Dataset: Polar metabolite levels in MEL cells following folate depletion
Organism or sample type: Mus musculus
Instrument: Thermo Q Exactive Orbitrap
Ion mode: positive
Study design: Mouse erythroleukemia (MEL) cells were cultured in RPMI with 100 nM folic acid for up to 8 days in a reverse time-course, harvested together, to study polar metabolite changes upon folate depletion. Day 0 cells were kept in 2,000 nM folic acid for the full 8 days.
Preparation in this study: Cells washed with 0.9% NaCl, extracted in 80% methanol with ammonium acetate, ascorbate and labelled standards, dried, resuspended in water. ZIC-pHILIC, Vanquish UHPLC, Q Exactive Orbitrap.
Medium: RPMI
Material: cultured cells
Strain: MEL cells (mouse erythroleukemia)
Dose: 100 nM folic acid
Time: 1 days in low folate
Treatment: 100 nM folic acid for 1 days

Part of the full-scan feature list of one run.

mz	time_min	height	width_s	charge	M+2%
515.091	8.46	8.0e4	9	-	-
537.073	8.46	5.7e4	9	-	-
574.094	8.48	6.6e5	14	1	-
173.021	8.48	5.8e5	12	-	-
213.016	8.48	5.0e5	16	-	-
339.264	8.48	2.9e5	59	1	-
98.984	8.48	2.2e5	14	-	-
230.042	8.48	1.9e5	16	-	-
351.031	8.48	1.9e5	10	-	-
164.995	8.48	1.2e5	14	-	-
252.144	8.48	1.0e5	50	-	-
373.013	8.48	8.5e4	9	-	-
325.035	8.48	8.0e4	9	-	-
432.387	8.48	6.9e4	58	-	-
396.089	8.48	6.8e4	10	-	-
333.021	8.48	6.0e4	8	-	-
335.158	8.48	6.0e4	7	-	-
350.035	8.48	5.5e4	9	-	-
276.196	8.50	4.6e5	68	-	-
343.161	8.50	9.4e4	18	-	-
358.233	8.50	6.3e4	18	-	-
106.086	8.52	3.8e5	21	-	-
345.188	8.52	1.9e5	13	-	-
102.128	8.52	1.7e5	67	-	-
258.073	8.52	8.9e4	13	-	-
141.006	8.52	8.2e4	9	-	-
374.155	8.52	7.3e4	14	-	-
160.181	8.52	6.7e4	58	-	-
100.112	8.52	5.8e4	39	-	-
267.072	8.54	7.8e4	17	-	-
419.213	8.54	6.3e4	11	-	-
284.197	8.56	7.3e5	59	1	-
163.054	8.56	5.5e5	76	-	-
194.085	8.56	4.1e5	23	-	-
257.153	8.56	3.9e5	6	-	-
174.087	8.56	3.6e5	16	-	-
136.062	8.56	3.2e5	76	-	-
260.160	8.56	2.8e5	10	-	-
364.135	8.56	2.6e5	30	1	-
405.198	8.56	2.2e5	8	1	-
222.998	8.56	2.0e5	14	-	-
244.190	8.56	2.0e5	78	-	-
147.076	8.56	1.9e5	16	-	-
362.119	8.56	1.8e5	29	-	-
348.140	8.56	1.8e5	13	-	-
90.055	8.56	1.4e5	16	-	-
330.129	8.56	1.4e5	13	1	-
352.117	8.56	1.4e5	10	-	-
235.092	8.56	1.3e5	11	-	-
218.042	8.56	1.3e5	14	-	-
147.168	8.56	1.3e5	62	-	-
252.118	8.56	1.2e5	8	-	-
429.208	8.56	1.1e5	14	-	-
170.958	8.56	9.1e4	14	-	-
286.117	8.56	8.6e4	20	-	-
248.137	8.56	8.6e4	9	-	-
375.187	8.56	8.2e4	13	-	-
316.284	8.56	7.2e4	58	-	-
246.001	8.56	6.9e4	16	-	-
227.102	8.56	6.6e4	51	-	-
86.060	8.56	6.1e4	25	-	-
262.165	8.56	5.9e4	7	-	-
371.326	8.56	5.6e4	16	-	-
327.129	8.58	5.1e5	11	1	-
401.214	8.58	4.3e5	16	1	-
375.198	8.58	2.1e5	18	1	-
395.159	8.58	2.0e5	7	-	-
260.171	8.60	3.9e5	11	-	-
350.101	8.60	3.1e5	9	1	-
246.073	8.60	2.6e5	14	-	-
190.071	8.60	2.0e5	11	-	-
248.016	8.60	1.9e5	9	-	-
207.061	8.60	1.8e5	18	-	-
236.113	8.60	1.7e5	11	-	-
139.050	8.60	1.4e5	74	-	-
285.083	8.60	1.4e5	10	-	-
137.046	8.60	1.3e5	21	-	-
289.048	8.60	1.3e5	14	-	-
140.995	8.60	1.1e5	14	-	-
340.248	8.60	9.6e4	7	-	-
344.206	8.60	8.5e4	29	-	-
244.118	8.60	8.3e4	23	-	-
270.119	8.60	8.2e4	8	-	-
264.119	8.60	8.2e4	9	-	-
174.076	8.60	8.0e4	16	-	-
384.150	8.60	7.8e4	31	-	-
256.139	8.60	7.4e4	7	-	-
265.103	8.60	7.2e4	11	-	-
189.051	8.60	7.0e4	18	-	-
310.310	8.60	6.5e4	18	-	-
152.057	8.60	6.4e4	16	-	-
168.077	8.60	5.6e4	9	-	-
336.326	8.60	5.6e4	42	-	-
340.348	8.60	5.3e4	14	-	-
260.124	8.60	5.3e4	5	-	-
355.368	8.60	5.3e4	9	-	-
286.076	8.62	2.5e5	6	-	-
359.092	8.62	8.5e4	9	-	-
258.044	8.63	6.7e5	6	-	-
191.066	8.63	4.2e5	27	-	-
